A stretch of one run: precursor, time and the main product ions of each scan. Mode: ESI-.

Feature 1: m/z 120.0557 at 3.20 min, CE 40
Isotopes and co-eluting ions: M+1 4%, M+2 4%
>20% at m/z 86.0441, 120.0558.
5-20% at m/z 82.9882.

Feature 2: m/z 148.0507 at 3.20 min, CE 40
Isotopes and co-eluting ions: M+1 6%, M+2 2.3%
>20% at m/z 69.8357, 99.4672.

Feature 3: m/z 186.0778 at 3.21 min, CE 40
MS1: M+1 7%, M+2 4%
>20% at m/z 62.9925, 121.0508, 157.1296, 159.0669.

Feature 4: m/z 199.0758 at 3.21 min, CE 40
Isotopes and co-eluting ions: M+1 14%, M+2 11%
>20% at m/z 93.0333, 199.0764.
5-20% at m/z 72.5163, 143.6262, 157.1382, 175.6914.

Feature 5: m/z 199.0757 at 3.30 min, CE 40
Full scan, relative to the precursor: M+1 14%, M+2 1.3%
>20% at m/z 74.5134, 83.4967, 93.0333, 94.0367, 105.2084, 168.2405.
5-20% at m/z 56.7197.

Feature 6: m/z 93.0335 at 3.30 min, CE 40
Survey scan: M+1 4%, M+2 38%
>20% at m/z 93.0335.
5-20% at m/z 56.5667.

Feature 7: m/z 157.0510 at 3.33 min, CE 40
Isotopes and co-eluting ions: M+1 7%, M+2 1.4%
>20% at m/z 65.0134, 115.0293, 130.0402, 157.0510.

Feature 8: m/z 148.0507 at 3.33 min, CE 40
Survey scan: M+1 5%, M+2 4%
>20% at m/z 67.0290, 67.9051, 71.9615, 108.0564.

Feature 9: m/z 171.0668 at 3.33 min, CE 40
>20% at m/z 144.0551, 169.0490, 171.0661.

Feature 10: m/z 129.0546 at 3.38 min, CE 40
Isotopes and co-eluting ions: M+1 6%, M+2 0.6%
>20% at m/z 55.8785, 58.3579, 87.6866, 89.8154, 118.0825, 129.0549.

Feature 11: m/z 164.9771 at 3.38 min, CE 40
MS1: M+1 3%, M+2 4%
>20% at m/z 78.9579, 164.9771.
<5% at m/z 62.9631, 130.9884.

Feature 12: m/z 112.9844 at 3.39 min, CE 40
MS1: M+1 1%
>20% at m/z 68.9946.

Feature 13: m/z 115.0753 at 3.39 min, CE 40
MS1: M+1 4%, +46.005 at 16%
>20% at m/z 53.6076, 75.1080, 82.8625, 107.0103, 115.0753.

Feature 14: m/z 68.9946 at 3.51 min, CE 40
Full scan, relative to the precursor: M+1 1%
>20% at m/z 68.9946.

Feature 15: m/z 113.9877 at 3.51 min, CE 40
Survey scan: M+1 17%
>20% at m/z 68.9946, 69.9979.
5-20% at m/z 88.9733, 113.9881.

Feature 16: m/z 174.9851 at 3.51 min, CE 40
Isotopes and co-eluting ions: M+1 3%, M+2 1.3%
>20% at m/z 94.0960, 102.1200, 117.1228, 130.9803.

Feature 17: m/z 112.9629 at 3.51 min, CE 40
>20% at m/z 68.9946.

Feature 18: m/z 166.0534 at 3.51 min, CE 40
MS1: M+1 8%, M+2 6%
>20% at m/z 79.9562, 166.0533.
5-20% at m/z 51.0181, 69.0309, 157.1302.

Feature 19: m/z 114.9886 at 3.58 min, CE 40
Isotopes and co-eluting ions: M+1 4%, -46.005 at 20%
>20% at m/z 68.9946.
5-20% at m/z 52.4004, 73.1764, 76.3159, 82.0557, 100.5612.

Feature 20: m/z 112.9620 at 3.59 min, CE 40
>20% at m/z 68.9946.

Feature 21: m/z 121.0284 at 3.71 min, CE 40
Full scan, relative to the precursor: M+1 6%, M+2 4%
>20% at m/z 121.0284.
<5% at m/z 70.0649, 108.0201.

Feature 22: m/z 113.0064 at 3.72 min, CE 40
>20% at m/z 68.9946.

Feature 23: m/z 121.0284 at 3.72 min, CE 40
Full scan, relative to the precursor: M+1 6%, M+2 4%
>20% at m/z 54.0460, 56.1352, 56.5673, 58.1989, 61.4790, 115.4416, 116.1893.

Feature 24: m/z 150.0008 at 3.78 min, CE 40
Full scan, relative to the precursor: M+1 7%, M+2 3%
>20% at m/z 150.0009.
<5% at m/z 52.3751, 58.8374, 65.9241, 71.1044, 78.2956.

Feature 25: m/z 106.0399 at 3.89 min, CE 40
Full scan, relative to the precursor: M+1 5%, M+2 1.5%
>20% at m/z 64.0180, 65.0134, 106.0400.
<5% at m/z 53.9364, 79.0306.

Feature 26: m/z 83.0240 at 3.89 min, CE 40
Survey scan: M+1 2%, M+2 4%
>20% at m/z 53.1483, 54.4857, 54.7231, 57.8285, 65.3671, 78.9045, 83.0240.

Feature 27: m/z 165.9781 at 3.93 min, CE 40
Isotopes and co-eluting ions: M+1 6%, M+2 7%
>20% at m/z 134.0056, 165.9781.
5-20% at m/z 57.9745, 79.9559.
<5% at m/z 62.8885, 68.9488, 79.9516, 80.1004, 102.0339, 159.8170.

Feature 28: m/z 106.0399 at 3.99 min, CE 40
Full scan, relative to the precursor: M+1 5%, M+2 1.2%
>20% at m/z 65.0133.
5-20% at m/z 66.0087.

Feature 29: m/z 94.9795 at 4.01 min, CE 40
>20% at m/z 76.9689, 94.9795.

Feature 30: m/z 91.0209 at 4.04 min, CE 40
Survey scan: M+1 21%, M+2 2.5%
>20% at m/z 59.9660, 74.9896.
5-20% at m/z 75.9609, 91.0209.
<5% at m/z 50.0025.

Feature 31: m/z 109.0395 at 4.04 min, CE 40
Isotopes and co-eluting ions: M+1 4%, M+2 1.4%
>20% at m/z 67.0291, 109.0395.
5-20% at m/z 58.0287, 68.0130, 82.0286.

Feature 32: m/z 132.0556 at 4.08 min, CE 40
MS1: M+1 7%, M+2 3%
>20% at m/z 65.0132, 67.0289, 91.0289, 103.1238, 105.0442, 132.0551.

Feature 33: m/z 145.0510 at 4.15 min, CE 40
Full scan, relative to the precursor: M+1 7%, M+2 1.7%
>20% at m/z 68.0958, 110.8727, 111.0743, 118.0396, 145.0508.

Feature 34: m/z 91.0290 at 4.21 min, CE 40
>20% at m/z 59.9662, 74.9896.
5-20% at m/z 50.0025, 75.9612, 91.0290.

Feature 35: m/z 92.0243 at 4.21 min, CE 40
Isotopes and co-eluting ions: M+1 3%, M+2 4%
>20% at m/z 58.0139, 65.0135, 75.9891, 92.0243.

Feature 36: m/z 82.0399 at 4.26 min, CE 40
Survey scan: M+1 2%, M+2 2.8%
>20% at m/z 57.1426, 78.2944.

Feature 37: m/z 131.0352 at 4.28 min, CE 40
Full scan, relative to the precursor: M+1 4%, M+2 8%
>20% at m/z 65.0132, 89.0133, 90.0086, 131.0353.
5-20% at m/z 70.0334, 91.0300.

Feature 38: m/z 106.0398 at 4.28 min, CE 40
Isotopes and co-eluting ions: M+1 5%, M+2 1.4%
>20% at m/z 65.0133.
5-20% at m/z 66.0086.

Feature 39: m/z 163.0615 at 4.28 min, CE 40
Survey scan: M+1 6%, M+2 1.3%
>20% at m/z 56.9718, 82.0398, 120.0553, 121.0508, 163.0618.

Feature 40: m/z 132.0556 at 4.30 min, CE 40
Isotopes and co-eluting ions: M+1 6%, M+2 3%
>20% at m/z 56.4931, 65.0133, 86.8485, 88.9047, 96.2592, 96.7755, 100.5664, 106.0402.

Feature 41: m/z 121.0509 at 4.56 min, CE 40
>20% at m/z 57.8795, 68.7188, 70.6483, 71.0904, 87.0643, 114.5428, 115.3903.

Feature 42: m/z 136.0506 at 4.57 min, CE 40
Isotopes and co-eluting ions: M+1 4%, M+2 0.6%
>20% at m/z 50.1577, 50.7685, 53.3468, 55.5137, 56.5687, 71.5790, 95.6581, 100.5669, 118.2323.

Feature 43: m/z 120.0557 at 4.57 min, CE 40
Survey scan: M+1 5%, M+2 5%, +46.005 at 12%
>20% at m/z 50.4481, 76.0464, 83.8878, 84.2015, 90.5454, 115.4390, 120.0559.

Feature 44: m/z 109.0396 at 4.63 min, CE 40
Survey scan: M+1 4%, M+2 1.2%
>20% at m/z 51.3069, 62.6770, 69.8368, 103.6595.

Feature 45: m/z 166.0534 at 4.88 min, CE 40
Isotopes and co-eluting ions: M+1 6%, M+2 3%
>20% at m/z 79.9559, 166.0534.
5-20% at m/z 60.9375, 133.8846, 141.9404, 144.8451, 153.1420.

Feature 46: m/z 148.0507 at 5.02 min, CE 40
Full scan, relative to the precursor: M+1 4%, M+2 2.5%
>20% at m/z 51.3066, 52.5338, 65.1972, 109.2166, 115.1640, 137.8041.

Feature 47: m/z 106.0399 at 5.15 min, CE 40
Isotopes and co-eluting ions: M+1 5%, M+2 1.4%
>20% at m/z 65.0134, 106.0400.
5-20% at m/z 64.0180.
<5% at m/z 53.3825, 62.6554, 71.7333, 72.5648, 78.2927.

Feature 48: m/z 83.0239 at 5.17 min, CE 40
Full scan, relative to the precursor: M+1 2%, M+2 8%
>20% at m/z 52.3682, 53.1022, 63.7957, 69.8164, 83.0237.

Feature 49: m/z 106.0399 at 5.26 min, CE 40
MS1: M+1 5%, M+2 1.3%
>20% at m/z 65.0134.
5-20% at m/z 66.0085.

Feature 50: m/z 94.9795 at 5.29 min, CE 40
>20% at m/z 76.9689, 94.9794.

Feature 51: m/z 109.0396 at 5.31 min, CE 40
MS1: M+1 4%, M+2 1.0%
>20% at m/z 67.0291, 109.0402.
5-20% at m/z 104.4715.

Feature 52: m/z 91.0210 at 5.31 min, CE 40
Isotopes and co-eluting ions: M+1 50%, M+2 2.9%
>20% at m/z 50.0025, 74.9896.
5-20% at m/z 59.9662, 65.0205, 75.9614, 91.0208.

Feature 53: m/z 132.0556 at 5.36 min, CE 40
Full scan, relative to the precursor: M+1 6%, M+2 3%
>20% at m/z 67.0290, 77.0764, 91.0289, 132.0554.

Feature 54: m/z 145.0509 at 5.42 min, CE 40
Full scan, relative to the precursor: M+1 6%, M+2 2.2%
>20% at m/z 51.3077, 51.7052, 63.8095, 64.0490, 105.7265, 118.0402.

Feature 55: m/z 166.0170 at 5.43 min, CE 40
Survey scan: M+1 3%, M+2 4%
>20% at m/z 79.9562, 166.0171.
<5% at m/z 80.9642, 111.1123.

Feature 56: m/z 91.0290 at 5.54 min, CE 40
>20% at m/z 74.9896, 91.0288.
5-20% at m/z 59.9660, 65.0972.

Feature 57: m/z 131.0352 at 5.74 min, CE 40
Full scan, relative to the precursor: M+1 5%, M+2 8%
>20% at m/z 52.9320, 55.7876, 69.8380, 88.2481, 88.3836, 89.0136, 120.2873, 127.5719, 131.0352.

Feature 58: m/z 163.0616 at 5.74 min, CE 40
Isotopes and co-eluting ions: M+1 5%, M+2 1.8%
>20% at m/z 56.5683, 64.8277, 73.0389, 88.3841, 115.4454, 121.0512.

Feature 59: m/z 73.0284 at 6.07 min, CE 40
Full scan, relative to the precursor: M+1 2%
>20% at m/z 50.7863, 62.6784, 63.9356, 68.7397, 69.2499, 70.6773, 71.3306, 73.0287.

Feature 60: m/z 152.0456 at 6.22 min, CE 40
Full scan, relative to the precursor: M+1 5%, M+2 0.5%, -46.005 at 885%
>20% at m/z 108.0556.
5-20% at m/z 50.3736, 57.3048, 67.4254, 88.1704, 96.0447, 100.5618, 136.3018, 145.4454, 146.2700.

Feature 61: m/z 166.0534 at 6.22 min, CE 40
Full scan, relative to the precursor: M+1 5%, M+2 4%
>20% at m/z 79.9564, 166.0533.
5-20% at m/z 117.1134, 157.1323.

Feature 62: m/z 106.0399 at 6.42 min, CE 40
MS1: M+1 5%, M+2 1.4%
>20% at m/z 65.0134, 106.0399.
5-20% at m/z 64.0181.

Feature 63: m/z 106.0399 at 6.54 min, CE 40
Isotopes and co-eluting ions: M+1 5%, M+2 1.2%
>20% at m/z 65.0133.
5-20% at m/z 50.1711, 51.3078, 57.4091, 69.8379, 73.4298, 78.2963, 100.5622.

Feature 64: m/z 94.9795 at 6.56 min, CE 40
>20% at m/z 76.9688, 94.9795.

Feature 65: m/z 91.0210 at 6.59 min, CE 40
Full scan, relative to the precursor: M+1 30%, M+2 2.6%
>20% at m/z 74.9895.
5-20% at m/z 59.9662, 75.9611, 91.0210.

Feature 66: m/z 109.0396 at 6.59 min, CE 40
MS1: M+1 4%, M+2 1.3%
>20% at m/z 51.4149, 52.8631, 53.5038, 67.0291, 69.8232, 70.2367, 74.5541, 109.0402.

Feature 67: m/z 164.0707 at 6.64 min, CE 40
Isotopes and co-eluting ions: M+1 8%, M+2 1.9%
>20% at m/z 72.0081, 120.0445, 147.0444, 164.0704.

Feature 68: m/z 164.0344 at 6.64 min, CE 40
>20% at m/z 72.0080, 120.0443, 147.0442.
5-20% at m/z 53.9468, 157.1274.

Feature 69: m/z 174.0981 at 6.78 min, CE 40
>20% at m/z 75.0115, 156.0745, 174.0984.
5-20% at m/z 52.6256, 52.7348, 69.8363, 75.7598, 154.4523, 168.7784.

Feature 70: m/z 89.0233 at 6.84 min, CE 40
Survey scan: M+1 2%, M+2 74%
>20% at m/z 52.5031, 55.3630, 56.5873, 62.6803, 82.3685, 89.0231.

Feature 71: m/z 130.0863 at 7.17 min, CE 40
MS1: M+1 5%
>20% at m/z 130.0862.
5-20% at m/z 56.9542, 58.3138, 66.0569, 86.7311, 122.4214.

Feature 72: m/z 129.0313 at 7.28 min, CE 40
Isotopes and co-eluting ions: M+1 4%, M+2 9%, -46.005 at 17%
>20% at m/z 129.0314.
5-20% at m/z 54.2369, 100.0130, 104.3533, 117.9266.

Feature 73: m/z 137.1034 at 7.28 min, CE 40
>20% at m/z 87.0437, 137.1035.
5-20% at m/z 59.9542, 61.8926.

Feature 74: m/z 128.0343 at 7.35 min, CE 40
>20% at m/z 55.4813, 62.3952, 74.1998, 77.5294, 124.0353, 128.0344.

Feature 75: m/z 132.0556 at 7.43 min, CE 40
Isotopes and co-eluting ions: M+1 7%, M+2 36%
>20% at m/z 67.0290, 69.7735, 70.3343, 91.0294, 100.5635, 123.6543, 132.0553.

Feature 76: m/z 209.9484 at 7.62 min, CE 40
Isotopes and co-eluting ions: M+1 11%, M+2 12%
>20% at m/z 61.9872, 209.9482.
5-20% at m/z 54.0381, 137.9014.

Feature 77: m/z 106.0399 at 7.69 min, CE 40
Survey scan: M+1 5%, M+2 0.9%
>20% at m/z 64.0181, 65.0134, 106.0400.
5-20% at m/z 71.1050.

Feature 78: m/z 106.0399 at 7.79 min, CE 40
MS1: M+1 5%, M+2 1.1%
>20% at m/z 65.0133.
5-20% at m/z 52.4733, 56.5679.

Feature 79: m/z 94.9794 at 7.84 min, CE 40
>20% at m/z 76.9689, 94.9795.

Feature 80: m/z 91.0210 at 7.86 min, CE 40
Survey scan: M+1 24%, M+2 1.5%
>20% at m/z 59.9661, 74.9897.
5-20% at m/z 91.0216.

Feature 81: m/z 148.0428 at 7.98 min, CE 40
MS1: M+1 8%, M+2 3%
>20% at m/z 51.9581, 57.8603, 62.7314, 72.3509, 77.3582, 87.6556, 88.1222, 89.5403, 134.9948.

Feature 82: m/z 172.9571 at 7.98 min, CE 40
>20% at m/z 154.9465.
5-20% at m/z 67.0289, 76.9687, 172.9566.

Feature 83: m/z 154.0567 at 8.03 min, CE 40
>20% at m/z 79.1095, 86.9981, 100.5666.

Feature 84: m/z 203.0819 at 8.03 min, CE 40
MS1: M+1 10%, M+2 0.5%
>20% at m/z 116.0500, 157.1296, 186.9950, 203.0812.

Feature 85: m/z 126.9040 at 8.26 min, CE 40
>20% at m/z 126.9039.
<5% at m/z 56.5683, 64.4481, 70.9820.

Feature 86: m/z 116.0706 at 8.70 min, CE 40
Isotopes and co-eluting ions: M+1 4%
>20% at m/z 116.0702.
5-20% at m/z 52.3983, 55.6221, 82.5065, 100.0831, 104.7921.

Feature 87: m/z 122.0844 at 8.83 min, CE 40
>20% at m/z 99.5428, 115.4465, 122.0847.

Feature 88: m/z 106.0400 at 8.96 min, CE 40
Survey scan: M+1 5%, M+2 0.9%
>20% at m/z 64.0183, 65.0133, 106.0400.
5-20% at m/z 79.4239.

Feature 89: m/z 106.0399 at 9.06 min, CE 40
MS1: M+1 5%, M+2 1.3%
>20% at m/z 65.0133, 72.2169, 78.7341.

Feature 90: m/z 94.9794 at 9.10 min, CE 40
>20% at m/z 76.9689, 94.9795.

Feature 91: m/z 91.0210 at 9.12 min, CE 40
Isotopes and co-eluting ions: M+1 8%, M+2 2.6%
>20% at m/z 59.9660, 74.9896.
5-20% at m/z 51.3086.

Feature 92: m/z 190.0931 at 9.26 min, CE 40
>20% at m/z 75.0121, 99.0535, 127.0758, 172.0691, 190.0924.
5-20% at m/z 65.0527, 171.1977, 182.8925, 187.0017.

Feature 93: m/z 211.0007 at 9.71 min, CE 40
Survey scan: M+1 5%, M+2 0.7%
>20% at m/z 78.9577, 211.0003.
5-20% at m/z 59.9957, 133.8829, 157.1296.

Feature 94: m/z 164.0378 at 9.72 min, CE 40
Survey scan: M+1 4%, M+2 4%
>20% at m/z 63.9616, 76.9692, 79.9564, 100.0391, 133.9583, 164.0373.

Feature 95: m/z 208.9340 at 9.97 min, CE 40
>20% at m/z 54.6309, 72.0085, 105.7795, 106.4668, 107.9464.

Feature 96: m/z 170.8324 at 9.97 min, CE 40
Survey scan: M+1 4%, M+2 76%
>20% at m/z 170.8325.
5-20% at m/z 69.1159, 79.0141, 100.5635, 115.4420, 148.7107.
<5% at m/z 135.2542.

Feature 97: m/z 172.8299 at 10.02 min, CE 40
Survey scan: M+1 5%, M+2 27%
>20% at m/z 172.8298.
5-20% at m/z 146.9206, 149.8511.
<5% at m/z 85.0471.

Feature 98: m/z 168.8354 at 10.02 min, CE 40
>20% at m/z 168.8355.
<5% at m/z 55.0645, 60.0112, 81.8944, 86.0847, 108.0820, 122.0059, 133.8869, 161.8841.

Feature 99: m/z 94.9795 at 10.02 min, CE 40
>20% at m/z 78.9658.

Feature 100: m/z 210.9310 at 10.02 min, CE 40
>20% at m/z 51.8016, 93.8768, 99.9843, 106.4493, 109.6620, 140.3836, 170.8852.

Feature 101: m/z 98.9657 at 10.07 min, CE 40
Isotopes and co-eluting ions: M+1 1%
>20% at m/z 60.3293, 95.9421.

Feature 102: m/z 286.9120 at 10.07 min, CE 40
>20% at m/z 87.9304, 96.0581, 121.1047, 157.1322.

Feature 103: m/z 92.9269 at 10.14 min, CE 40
>20% at m/z 50.1582, 67.1043, 69.8370, 77.1772, 78.9824, 92.9270.

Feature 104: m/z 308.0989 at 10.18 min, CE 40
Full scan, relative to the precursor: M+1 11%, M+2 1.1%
>20% at m/z 85.3842, 206.6846, 216.9027, 216.9293.
5-20% at m/z 86.3982, 91.3466.

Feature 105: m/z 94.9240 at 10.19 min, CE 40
>20% at m/z 76.9688.
5-20% at m/z 62.6803, 84.3902.
<5% at m/z 53.5500, 62.6357, 63.8388.

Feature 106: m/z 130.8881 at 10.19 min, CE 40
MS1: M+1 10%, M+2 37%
>20% at m/z 130.8877.
5-20% at m/z 50.5660, 64.5453, 89.5402, 89.9542, 98.8999, 100.5654, 108.2595.

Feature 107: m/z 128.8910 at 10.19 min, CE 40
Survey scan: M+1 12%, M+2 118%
>20% at m/z 70.1011, 79.8125, 112.7484, 128.8911.

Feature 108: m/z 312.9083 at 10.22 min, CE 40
>20% at m/z 217.1877.
5-20% at m/z 52.4239, 62.6779, 70.3874, 141.1525, 144.3149, 171.4951, 210.4247, 279.3512.

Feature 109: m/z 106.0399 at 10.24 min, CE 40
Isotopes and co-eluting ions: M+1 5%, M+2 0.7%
>20% at m/z 62.6771, 65.0138, 68.7073, 69.8361, 72.1813, 88.6890, 106.0400.

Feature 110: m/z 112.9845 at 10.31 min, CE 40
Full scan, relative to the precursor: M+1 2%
>20% at m/z 68.9946.
5-20% at m/z 58.1897, 67.8911, 69.8339, 73.2414, 79.3411, 84.3154, 88.7834, 94.0671, 99.6429.

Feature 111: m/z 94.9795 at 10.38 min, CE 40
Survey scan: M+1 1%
>20% at m/z 76.9689, 94.9795.

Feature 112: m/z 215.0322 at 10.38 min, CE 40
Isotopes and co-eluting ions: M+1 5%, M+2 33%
>20% at m/z 55.4039, 63.3514, 69.8353, 85.3944, 88.3869, 107.5244, 112.8589, 116.2037, 198.8539.

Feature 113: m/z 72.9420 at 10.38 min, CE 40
>20% at m/z 59.5946, 61.3365.

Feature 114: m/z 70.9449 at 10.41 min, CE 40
>20% at m/z 50.5964, 51.8365, 53.2013, 54.1922, 54.2821, 55.7857, 57.8249, 57.8457, 64.8294, 68.2948.

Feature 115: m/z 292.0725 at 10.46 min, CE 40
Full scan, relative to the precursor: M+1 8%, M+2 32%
>20% at m/z 78.0795, 133.8853, 186.9956, 219.0725, 279.3384.

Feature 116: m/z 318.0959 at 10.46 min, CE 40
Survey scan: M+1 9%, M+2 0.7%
>20% at m/z 52.7153, 55.0272, 56.8291, 58.1961, 69.8356, 186.9957, 190.3673, 219.3759, 219.4006, 279.3260.

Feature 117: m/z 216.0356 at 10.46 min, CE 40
>20% at m/z 50.5741, 56.9709, 74.7044, 141.9955, 212.9356.

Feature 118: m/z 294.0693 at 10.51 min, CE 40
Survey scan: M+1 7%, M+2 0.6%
>20% at m/z 56.5665, 83.1174, 131.8759, 164.2365, 186.9993, 203.7141, 223.6092, 240.6266.

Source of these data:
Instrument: Thermo Q Exactive Orbitrap
Sample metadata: material: DMEM with 10% fetal bovine serum; run type: medium control; group: DON; chromatography: HILIC; SeQuant ZIC-pHILIC 5um polymer, 150x2.1mm
Dataset: Identifying a tryptophan derivative in hydrogen peroxide-treated cell culture medium
